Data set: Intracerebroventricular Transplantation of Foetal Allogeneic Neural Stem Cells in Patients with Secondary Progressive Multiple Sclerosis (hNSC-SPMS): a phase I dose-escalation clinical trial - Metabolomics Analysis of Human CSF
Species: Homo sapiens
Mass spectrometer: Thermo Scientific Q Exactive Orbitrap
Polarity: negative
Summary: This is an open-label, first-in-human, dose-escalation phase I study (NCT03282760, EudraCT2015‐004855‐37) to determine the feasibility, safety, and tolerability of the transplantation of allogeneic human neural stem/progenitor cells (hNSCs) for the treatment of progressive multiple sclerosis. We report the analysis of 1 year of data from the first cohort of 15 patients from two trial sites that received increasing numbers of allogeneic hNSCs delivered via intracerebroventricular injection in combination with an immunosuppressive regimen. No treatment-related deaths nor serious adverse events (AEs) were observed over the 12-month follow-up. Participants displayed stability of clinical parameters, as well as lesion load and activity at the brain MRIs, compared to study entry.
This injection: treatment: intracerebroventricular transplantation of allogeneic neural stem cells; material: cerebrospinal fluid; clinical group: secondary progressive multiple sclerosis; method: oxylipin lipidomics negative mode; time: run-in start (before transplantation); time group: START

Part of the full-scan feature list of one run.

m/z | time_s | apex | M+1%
389.2551 | 256 | 2.0e4 | -
355.1116 | 257 | 3.2e4 | -
357.0140 | 257 | 1.5e5 | -
375.0248 | 257 | 1.2e5 | 27
365.1405 | 257 | 1.0e5 | 18
409.0221 | 257 | 9.1e4 | 27
377.0392 | 257 | 4.3e4 | -
441.0331 | 257 | 3.4e4 | -
393.1049 | 257 | 3.2e4 | -
359.0110 | 257 | 2.7e4 | -
509.0097 | 257 | 2.0e4 | -
173.0298 | 257 | 1.9e4 | -
527.0208 | 258 | 3.0e5 | 41
297.2436 | 258 | 2.8e5 | 20
311.2230 | 258 | 9.0e4 | 21
436.9706 | 258 | 8.1e4 | 33
573.0265 | 258 | 6.9e4 | 47
562.9974 | 258 | 3.6e4 | 50
365.2311 | 258 | 3.0e4 | -
595.0088 | 258 | 2.9e4 | -
391.2705 | 258 | 2.8e4 | -
167.0192 | 258 | 2.1e5 | -
299.2230 | 258 | 5.2e4 | -
195.0144 | 258 | 3.2e4 | -
171.1382 | 258 | 2.4e4 | -
499.0207 | 258 | 2.1e4 | -
379.1436 | 258 | 1.9e4 | -
485.0201 | 258 | 6.3e4 | 27
307.0472 | 258 | 4.7e4 | -
404.3382 | 258 | 4.7e4 | -
365.0348 | 258 | 3.6e4 | -
168.0188 | 258 | 2.3e4 | -
282.9950 | 259 | 9.4e4 | -
479.0174 | 259 | 2.8e4 | -
301.0233 | 260 | 2.2e5 | -
292.9953 | 260 | 4.0e4 | -
525.0411 | 260 | 3.0e4 | -
479.1081 | 260 | 2.5e4 | -
295.2281 | 260 | 1.9e4 | -
300.0256 | 260 | 3.0e5 | -
317.0715 | 260 | 1.4e5 | -
627.1647 | 260 | 1.0e5 | 55
415.3180 | 260 | 7.5e4 | 25
269.0340 | 260 | 7.3e4 | -
387.0972 | 260 | 7.2e4 | -
425.0537 | 260 | 6.8e4 | -
381.0535 | 260 | 4.4e4 | 41
243.0356 | 260 | 3.7e4 | -
519.1033 | 260 | 3.3e4 | -
416.0023 | 260 | 2.6e4 | -
413.0030 | 260 | 2.5e4 | -
472.3394 | 260 | 2.5e4 | -
353.0490 | 260 | 2.4e4 | -
417.1255 | 260 | 2.3e4 | -
463.0594 | 261 | 1.3e5 | 32
313.6561 | 261 | 1.0e5 | -
517.0460 | 261 | 6.4e4 | 33
403.1105 | 261 | 4.4e4 | -
363.0774 | 261 | 3.0e4 | -
291.1607 | 261 | 2.8e4 | -
558.0175 | 261 | 2.8e4 | -
415.0033 | 261 | 2.1e4 | -
541.0368 | 261 | 2.0e4 | -
459.0072 | 261 | 4.9e4 | -
437.0248 | 261 | 3.3e4 | -
222.6791 | 261 | 3.2e4 | -
318.9802 | 261 | 2.9e4 | -
527.0751 | 261 | 2.8e4 | -
409.2727 | 261 | 9.8e4 | -
411.2699 | 261 | 2.6e4 | -
456.3449 | 261 | 2.4e4 | -
521.0826 | 262 | 1.6e5 | 48
575.0702 | 262 | 4.4e4 | 45
373.1847 | 262 | 4.4e4 | -
585.0989 | 262 | 7.7e4 | 45
367.0141 | 262 | 2.9e4 | -
785.5065 | 262 | 2.0e4 | -
407.2569 | 262 | 1.0e5 | -
435.2964 | 262 | 4.6e4 | 32
435.0822 | 263 | 1.6e5 | -
137.0263 | 263 | 2.8e5 | -
377.2730 | 263 | 2.7e5 | -
224.0314 | 263 | 1.9e5 | -
632.0361 | 263 | 1.5e5 | 65
159.9747 | 263 | 1.3e5 | -
164.5871 | 263 | 1.3e5 | -
233.0280 | 263 | 1.0e5 | -
455.0721 | 263 | 8.7e4 | -
147.0293 | 264 | 3.0e5 | -
152.9671 | 264 | 1.4e5 | -
212.0452 | 264 | 1.3e5 | -
477.1286 | 264 | 1.2e5 | -
179.0190 | 264 | 1.2e5 | -
301.0056 | 264 | 1.2e5 | -
343.1913 | 264 | 1.1e5 | -
358.9932 | 264 | 1.1e5 | -
213.0425 | 264 | 1.1e5 | -
159.1017 | 264 | 8.6e4 | -
132.9763 | 264 | 8.1e4 | -
101.9324 | 264 | 6.8e4 | -
141.0658 | 264 | 6.1e4 | -
357.0138 | 264 | 2.8e5 | 37
427.0675 | 264 | 2.0e5 | 22
168.0189 | 264 | 1.9e5 | -
240.0638 | 264 | 1.5e5 | -
136.9720 | 264 | 1.2e5 | -
165.8161 | 264 | 1.1e5 | -
166.7748 | 264 | 8.6e4 | -
195.0145 | 264 | 7.7e4 | -
163.3313 | 264 | 7.6e4 | -
165.8194 | 264 | 7.4e4 | -
143.0452 | 264 | 7.2e4 | -
146.9224 | 264 | 6.6e4 | -
213.0250 | 264 | 6.0e4 | -
731.1782 | 264 | 5.3e4 | -
147.0549 | 264 | 4.4e4 | -
193.0352 | 264 | 1.2e5 | -
487.0218 | 264 | 9.9e4 | -
151.9873 | 264 | 9.5e4 | -
393.1045 | 264 | 9.0e4 | -
377.0392 | 264 | 7.3e4 | -
156.9800 | 264 | 7.2e4 | -
447.0813 | 264 | 5.2e4 | -
211.0702 | 265 | 1.2e5 | -
730.1790 | 265 | 8.1e4 | -
505.0515 | 265 | 7.7e4 | -
123.0551 | 265 | 6.3e4 | -
499.0902 | 265 | 4.9e4 | -
311.2592 | 265 | 4.4e4 | -
112.0391 | 265 | 4.2e4 | -
166.0863 | 265 | 4.0e4 | -
250.1448 | 266 | 1.6e5 | -
349.2361 | 266 | 7.6e4 | -
433.0295 | 266 | 7.4e4 | -
729.3662 | 266 | 5.2e4 | -
532.0197 | 266 | 4.0e4 | -
160.8919 | 266 | 3.9e4 | -
493.0698 | 266 | 3.8e4 | -
411.1579 | 266 | 3.3e4 | -
134.0348 | 266 | 3.3e4 | -
300.0435 | 266 | 2.6e4 | -
213.1491 | 266 | 7.6e4 | -
499.0720 | 266 | 4.6e4 | -
237.0438 | 266 | 4.1e4 | -
128.0341 | 266 | 3.5e4 | -
523.0618 | 266 | 9.4e4 | -
378.2758 | 266 | 5.7e4 | -
465.1105 | 266 | 4.8e4 | -
187.1333 | 266 | 3.1e4 | -
645.0661 | 267 | 2.2e5 | 50
635.0371 | 267 | 1.1e5 | 43
409.2729 | 267 | 4.6e4 | -
144.0654 | 267 | 2.6e4 | -
279.1636 | 267 | 1.8e5 | -
131.0337 | 267 | 3.8e4 | -
162.0189 | 267 | 3.2e4 | -
168.1020 | 267 | 2.6e4 | -
477.0931 | 268 | 1.8e5 | 46
488.1080 | 268 | 1.1e5 | 47
457.0512 | 268 | 1.1e5 | -
530.0036 | 268 | 5.6e4 | -
164.9267 | 268 | 3.4e4 | -
452.0723 | 268 | 2.5e5 | 24
208.9752 | 268 | 1.8e5 | -
465.0552 | 268 | 1.7e5 | -
301.0057 | 268 | 1.7e5 | -
388.2699 | 268 | 1.5e5 | -
762.1513 | 268 | 1.3e5 | 61
306.9612 | 268 | 7.9e4 | -
641.1079 | 268 | 6.0e4 | -
146.9820 | 268 | 5.9e4 | -
473.1090 | 268 | 5.3e4 | -
485.0549 | 268 | 4.6e4 | -
378.0213 | 268 | 3.5e4 | -
118.9256 | 268 | 3.4e4 | -
159.9780 | 268 | 3.4e4 | -
154.9463 | 268 | 2.9e4 | -
453.0375 | 268 | 3.1e5 | 30
282.9948 | 268 | 3.0e5 | 27
465.0925 | 268 | 2.5e5 | 33
539.0942 | 268 | 2.2e5 | 45
347.0115 | 268 | 2.1e5 | -
226.9864 | 268 | 2.0e5 | -
689.1117 | 268 | 1.5e5 | 68
761.1506 | 268 | 1.4e5 | -
274.9717 | 268 | 1.4e5 | -
527.0201 | 268 | 1.3e5 | -
305.9638 | 268 | 1.2e5 | -
469.0436 | 268 | 9.9e4 | -
487.0538 | 268 | 9.5e4 | -
483.0595 | 268 | 9.1e4 | -
491.0900 | 268 | 9.0e4 | -
244.9972 | 268 | 8.8e4 | -
717.1055 | 268 | 8.6e4 | -
583.4327 | 268 | 8.4e4 | 44
525.0392 | 268 | 8.3e4 | -
634.0147 | 268 | 8.1e4 | -
473.0292 | 268 | 8.1e4 | -
507.1037 | 268 | 7.4e4 | -
493.9984 | 268 | 6.9e4 | -
